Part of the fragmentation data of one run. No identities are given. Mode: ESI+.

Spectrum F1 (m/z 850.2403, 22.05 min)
[850.246,29] [815.213,8] [446.120,13] [445.120,33] [431.088,7] [430.090,9] [429.089,28] [373.097,14] [372.102,21] [371.101,64] [359.027,20] [357.067,23] [356.071,33] [355.070,100] [341.018,16] [299.061,21] [297.083,13] [281.051,15] [267.000,7] [223.063,28] [149.045,7] [73.046,14]

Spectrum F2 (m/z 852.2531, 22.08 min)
[852.248,27] [850.247,33] [817.206,9] [816.211,10] [447.118,13] [446.122,15] [445.120,33] [430.091,12] [429.090,31] [373.100,18] [372.103,23] [371.101,73] [359.028,21] [357.069,23] [356.071,38] [355.071,100] [341.018,18] [299.063,19] [297.083,15] [281.052,20] [223.064,35] [73.047,16]

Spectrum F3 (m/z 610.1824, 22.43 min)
[610.184,100] [577.127,10] [418.994,10] [415.037,7] [400.985,10] [373.082,9] [357.068,18] [356.070,26] [355.070,88] [300.062,7] [299.062,27] [285.011,21] [281.051,18] [266.999,19] [239.094,24] [225.042,6] [221.085,25] [167.056,14] [149.045,23] [147.066,17] [91.057,20] [73.047,87]

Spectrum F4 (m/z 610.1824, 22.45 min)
[610.183,100] [577.124,10] [418.995,10] [415.038,6] [400.984,9] [373.081,6] [357.069,17] [356.070,34] [355.069,87] [300.064,7] [299.062,24] [287.011,6] [285.010,23] [281.050,17] [266.998,13] [239.096,22] [221.084,25] [167.055,14] [149.045,20] [147.065,14] [91.058,21] [73.047,88]

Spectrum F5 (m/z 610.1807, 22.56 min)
[610.184,100] [577.127,6] [418.997,8] [400.985,9] [373.082,5] [357.068,14] [356.070,25] [355.070,72] [344.977,7] [299.062,22] [286.012,4] [285.008,17] [281.052,17] [266.999,14] [239.096,19] [221.085,21] [167.056,10] [149.044,26] [147.065,12] [91.057,19] [74.048,5] [73.047,71]

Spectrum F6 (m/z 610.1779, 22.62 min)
[610.184,100] [577.126,7] [418.996,8] [415.038,5] [400.984,9] [357.068,18] [356.070,27] [355.070,84] [301.060,5] [300.062,6] [299.062,23] [286.009,5] [285.009,19] [281.051,14] [266.999,16] [239.095,18] [221.085,26] [167.056,12] [149.045,28] [147.066,13] [91.058,22] [73.047,82]

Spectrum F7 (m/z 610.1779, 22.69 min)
[610.184,90] [577.126,10] [418.994,9] [400.985,11] [373.080,8] [371.102,8] [357.069,20] [356.071,32] [355.069,100] [300.063,7] [299.061,24] [286.011,7] [285.010,22] [281.050,17] [266.999,19] [239.095,23] [221.084,27] [167.056,10] [149.045,27] [147.067,17] [91.058,24] [73.047,95]

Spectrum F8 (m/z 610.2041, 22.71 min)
[577.125,11] [418.995,11] [415.036,7] [400.985,12] [373.079,8] [357.070,14] [356.070,33] [355.070,100] [300.064,7] [299.062,26] [286.010,8] [285.010,24] [281.051,23] [266.999,15] [239.095,26] [222.086,7] [221.085,32] [167.055,9] [149.044,27] [147.066,18] [91.057,25] [73.046,95]

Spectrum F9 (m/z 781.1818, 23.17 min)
[781.186,100] [779.230,2] [778.229,3] [448.115,1] [447.118,3] [446.122,2] [431.087,2] [374.098,2] [373.100,5] [372.100,4] [371.101,3] [359.029,1] [358.069,2] [357.068,4] [356.070,4] [355.069,5] [343.017,1] [299.063,2] [283.048,1] [281.050,2] [223.063,3] [73.047,3]

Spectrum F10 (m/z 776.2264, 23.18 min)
[776.230,22] [503.107,12] [447.118,10] [446.120,15] [445.119,38] [429.088,22] [373.098,13] [372.102,25] [371.101,71] [359.028,20] [357.067,18] [356.070,33] [355.069,100] [341.018,17] [299.062,25] [297.081,14] [285.009,10] [281.051,25] [266.999,11] [223.064,43] [149.045,13] [73.046,24]

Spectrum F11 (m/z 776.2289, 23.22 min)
[776.230,35] [741.195,10] [503.108,18] [446.121,16] [445.121,38] [430.089,10] [429.089,24] [373.099,14] [372.103,24] [371.102,72] [359.029,24] [357.068,16] [356.070,28] [355.070,100] [341.018,20] [299.062,22] [297.082,18] [281.051,26] [266.999,12] [223.064,42] [149.045,15] [73.046,27]

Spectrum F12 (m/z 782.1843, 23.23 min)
[782.188,100] [780.224,3] [779.227,2] [745.198,1] [448.117,2] [447.116,1] [431.091,1] [374.100,2] [373.100,3] [372.104,2] [371.102,2] [359.066,1] [358.069,2] [357.067,5] [356.071,3] [355.072,2] [301.059,1] [225.061,1] [224.064,1] [223.064,2] [149.046,2] [73.047,2]

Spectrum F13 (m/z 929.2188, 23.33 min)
[929.223,100] [927.270,14] [926.261,13] [891.236,4] [447.123,7] [446.122,7] [445.121,6] [431.086,6] [430.089,7] [429.089,5] [373.098,7] [372.104,14] [371.100,12] [357.064,11] [356.071,10] [355.069,15] [299.060,4]

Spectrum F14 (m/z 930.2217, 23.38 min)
[930.220,100] [928.261,7] [927.267,7] [431.090,4] [430.086,4] [374.100,6] [373.098,6] [372.103,6] [371.102,6] [357.068,8] [356.069,5] [355.069,4]

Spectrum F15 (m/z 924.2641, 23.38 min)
[924.267,42] [889.228,8] [519.136,11] [447.120,10] [446.122,15] [445.119,36] [431.088,10] [430.090,20] [429.090,51] [373.098,16] [372.103,30] [371.101,82] [359.030,18] [357.068,22] [356.070,36] [355.070,100] [341.018,16] [299.061,18] [297.084,14] [281.051,16] [223.064,19] [73.047,9]

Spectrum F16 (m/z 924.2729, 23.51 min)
[924.269,34] [890.228,6] [889.233,7] [447.122,6] [446.122,12] [445.120,31] [431.089,6] [430.091,17] [429.089,43] [373.099,16] [372.102,24] [371.101,76] [359.028,16] [357.068,17] [356.070,35] [355.070,100] [341.018,12] [299.062,16] [297.083,11] [281.051,16] [223.063,17] [73.047,8]

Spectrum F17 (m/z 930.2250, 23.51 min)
[930.224,100] [928.269,7] [927.269,10] [486.306,4] [485.303,13] [447.118,4] [431.088,4] [430.090,4] [429.089,3] [374.094,5] [373.101,6] [372.100,7] [371.101,6] [358.070,5] [357.068,11] [356.070,8] [355.071,6]

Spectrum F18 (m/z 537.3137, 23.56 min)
[471.338,4] [470.332,25] [469.330,100]

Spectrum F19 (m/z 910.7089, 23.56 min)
[470.332,6] [469.329,100] [448.350,5] [447.347,18] [329.172,3] [307.191,3] [167.034,10] [149.023,20] [141.164,5]

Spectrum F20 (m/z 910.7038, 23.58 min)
[470.333,6] [469.329,100] [448.351,6] [447.347,19] [329.172,3] [307.190,3] [167.034,12] [150.027,2] [149.024,24] [141.164,7] [85.101,2]

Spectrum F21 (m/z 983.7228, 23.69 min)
[539.399,7] [538.399,29] [537.395,100] [470.330,4] [469.329,13]

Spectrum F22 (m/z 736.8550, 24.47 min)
[702.862,11] [634.875,9] [602.859,11] [566.889,13] [534.878,6] [498.899,16] [430.914,48] [398.899,5] [362.927,36] [330.909,5] [294.939,6] [288.921,6] [262.922,4] [227.955,4] [226.952,100] [158.964,44] [90.977,64]

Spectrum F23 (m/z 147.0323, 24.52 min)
[142.026,9] [134.012,4] [133.961,6] [131.962,8] [124.015,100] [123.965,29] [121.967,28] [119.009,3] [106.005,25] [100.999,17] [99.003,17] [97.008,4] [92.983,4] [90.988,5] [82.988,10] [80.993,15] [78.997,10] [64.978,9] [64.927,43] [62.982,11] [62.929,47] [60.986,11]

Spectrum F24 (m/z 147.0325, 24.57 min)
[142.026,7] [134.011,5] [131.962,3] [124.015,100] [123.965,11] [122.020,3] [121.967,12] [120.990,3] [106.005,33] [100.999,12] [99.004,10] [97.008,3] [92.984,5] [90.988,5] [82.988,10] [80.992,13] [78.997,7] [64.978,8] [64.927,15] [62.982,9] [62.929,17] [60.986,9]

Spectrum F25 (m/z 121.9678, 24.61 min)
[99.949,9] [97.029,34] [90.947,6] [88.024,100] [79.018,47] [78.997,4] [72.937,8] [70.013,20] [61.007,7] [56.965,43] [55.934,14]

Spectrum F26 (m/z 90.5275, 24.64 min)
[89.003,2] [88.004,8] [87.004,10] [84.003,5] [80.034,7] [74.998,3] [72.938,13] [71.941,4] [71.028,4] [61.928,5] [59.930,43] [57.935,100] [55.934,26] [54.937,2]

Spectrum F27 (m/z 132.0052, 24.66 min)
[126.968,12] [124.965,7] [118.967,13] [117.960,11] [116.972,30] [115.964,28] [107.013,19] [106.015,39] [99.004,12] [98.007,41] [97.010,100] [90.001,6] [89.002,28] [88.004,69] [84.959,6] [80.993,11] [78.998,19] [62.929,6] [61.927,6] [60.986,6] [59.930,28] [57.935,60]

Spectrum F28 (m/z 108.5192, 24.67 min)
[106.015,30] [105.015,3] [101.948,5] [100.944,3] [99.948,29] [97.010,83] [96.010,35] [90.948,14] [88.004,64] [87.004,74] [86.007,4] [84.002,5] [81.938,4] [78.999,15] [77.999,16] [74.998,6] [72.937,27] [71.940,4] [59.930,3] [57.934,100] [55.934,24] [54.937,4]

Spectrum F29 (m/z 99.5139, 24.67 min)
[98.008,2] [97.028,19] [97.010,5] [88.023,66] [87.003,4] [79.018,35] [77.016,3] [74.975,2] [72.937,6] [70.013,14] [61.007,6] [59.930,10] [59.005,3] [57.935,18] [56.965,100] [55.934,4]

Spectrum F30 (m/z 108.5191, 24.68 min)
[106.015,22] [101.949,3] [100.944,3] [99.948,34] [97.010,58] [96.009,40] [95.012,2] [90.948,15] [88.004,45] [87.004,100] [86.006,7] [84.002,5] [81.937,5] [78.999,10] [77.999,18] [74.998,6] [72.937,30] [71.940,5] [59.930,3] [57.935,71] [55.934,29] [54.937,3]

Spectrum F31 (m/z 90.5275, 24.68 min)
[89.002,6] [88.005,6] [87.004,19] [84.946,2] [84.003,9] [81.938,3] [80.035,3] [77.999,3] [74.998,3] [72.937,31] [71.940,4] [71.029,5] [63.927,2] [61.928,7] [59.930,41] [57.935,100] [56.964,3] [55.934,61] [54.937,4]

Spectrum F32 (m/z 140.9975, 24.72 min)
[136.953,4] [131.975,3] [128.938,2] [118.943,9] [116.973,2] [113.964,8] [97.969,20] [90.948,10] [84.960,3] [74.953,6] [72.937,20] [67.935,7] [57.942,2] [57.934,4] [56.942,100] [55.934,28] [54.947,6]

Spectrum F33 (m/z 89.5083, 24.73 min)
[88.006,3] [87.004,60] [86.006,2] [85.003,2] [84.003,4] [81.937,7] [77.999,10] [74.997,6] [73.938,3] [72.937,79] [71.940,3] [70.942,5] [59.930,8] [57.934,16] [56.935,3] [55.934,100] [54.938,2] [53.939,5]

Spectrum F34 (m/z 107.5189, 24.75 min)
[105.015,3] [100.943,4] [99.948,35] [97.953,2] [96.010,40] [95.012,3] [90.948,16] [87.004,100] [86.006,7] [82.997,3] [81.937,4] [77.999,20] [72.937,33] [70.942,2] [55.934,32] [53.939,3]

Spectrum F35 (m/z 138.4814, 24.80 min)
[126.972,13] [117.959,6] [113.964,9] [108.962,9] [102.948,11] [99.948,29] [97.969,6] [90.948,18] [85.946,9] [83.930,5] [81.937,5] [72.937,31] [70.942,6] [68.942,12] [67.935,100] [65.940,7] [56.942,34] [55.945,6] [55.934,47] [54.947,24] [53.939,7] [51.940,13]

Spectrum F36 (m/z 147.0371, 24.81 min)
[142.026,12] [124.015,100] [122.020,17] [120.990,7] [106.004,38] [104.010,9] [100.999,37] [99.004,30] [97.008,16] [92.985,8] [90.988,12] [88.993,7] [82.988,21] [80.993,39] [78.996,27] [72.937,8] [64.978,20] [64.927,11] [62.982,23] [62.929,11] [60.986,27] [55.934,7]

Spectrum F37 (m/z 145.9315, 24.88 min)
[142.026,11] [124.015,100] [122.019,21] [120.990,5] [106.005,32] [104.009,9] [100.999,21] [99.004,17] [97.008,13] [92.984,7] [90.988,10] [88.992,7] [82.988,16] [80.993,33] [78.997,16] [72.937,7] [64.977,16] [62.982,12] [62.929,6] [60.986,20] [56.942,4] [55.934,5]

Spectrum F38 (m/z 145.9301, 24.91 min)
[142.025,10] [134.010,4] [124.015,100] [122.020,27] [120.990,5] [106.005,31] [104.009,12] [100.999,27] [99.003,29] [97.008,13] [92.984,6] [90.989,8] [88.993,8] [82.988,14] [80.993,33] [78.997,23] [72.937,6] [64.978,16] [62.982,18] [62.929,7] [60.986,23] [55.934,4]

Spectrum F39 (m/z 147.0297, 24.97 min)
[142.026,14] [134.011,5] [124.015,100] [122.020,23] [120.990,6] [106.004,41] [104.009,10] [100.999,38] [99.003,31] [97.007,13] [92.985,8] [90.989,13] [88.993,11] [82.988,18] [80.993,43] [78.997,26] [72.938,5] [64.978,19] [62.982,23] [60.986,33] [56.942,5]

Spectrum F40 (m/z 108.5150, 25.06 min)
[106.015,4] [105.015,6] [100.944,4] [99.948,32] [97.010,5] [96.010,61] [95.012,5] [90.948,16] [88.005,4] [87.004,100] [86.007,7] [81.937,4] [77.999,14] [72.937,36] [70.942,2] [57.935,5] [55.934,35] [53.939,3]

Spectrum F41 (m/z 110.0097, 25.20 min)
[106.015,4] [105.015,5] [100.946,4] [99.948,42] [97.010,8] [96.009,68] [95.012,5] [90.948,25] [88.005,3] [87.004,100] [86.006,8] [81.937,3] [77.998,19] [72.937,35] [70.941,4] [59.930,4] [57.934,9] [55.934,37]

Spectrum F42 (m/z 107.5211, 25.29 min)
[100.945,5] [99.948,39] [96.009,62] [90.948,28] [87.004,100] [86.006,11] [81.937,6] [77.998,13] [72.937,37] [55.934,39]

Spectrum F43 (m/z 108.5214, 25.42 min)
[105.015,8] [99.948,40] [97.010,9] [96.010,63] [90.948,22] [87.004,100] [86.007,6] [81.937,6] [77.998,9] [72.937,37] [57.934,8] [55.934,28]

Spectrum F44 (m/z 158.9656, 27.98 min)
[125.003,7] [113.964,5] [106.992,10] [97.969,15] [90.977,100] [78.997,9] [72.937,9] [63.002,10] [56.942,16] [55.934,8]

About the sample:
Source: Homo sapiens
Instrument: impact II
Study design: Comparison of full-scan, data-dependent and data-independent acquisition modes in untargeted LC-MS metabolomics. A standard mixture of 134 endogenous metabolites and a human urine sample were analysed at high and low amounts. These runs are reversed-phase positive mode DDA.
Preparation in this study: Standard mixture and urine analysed by reversed-phase LC, positive electrospray ionization, Bruker impact II QTOF, data-dependent acquisition; high and low sample amounts, triplicate injections.
This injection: method: reversed-phase, positive mode; material: urine; dose: Low concentration
Title: MetaboLights MTBLS1572 - GNPS Comparison of Full-Scan, Data-Dependent, and Data-Independent Acquisition Modes in Liquid Chromatography-Mass Spectrometry Based Untargeted Metabolomics.
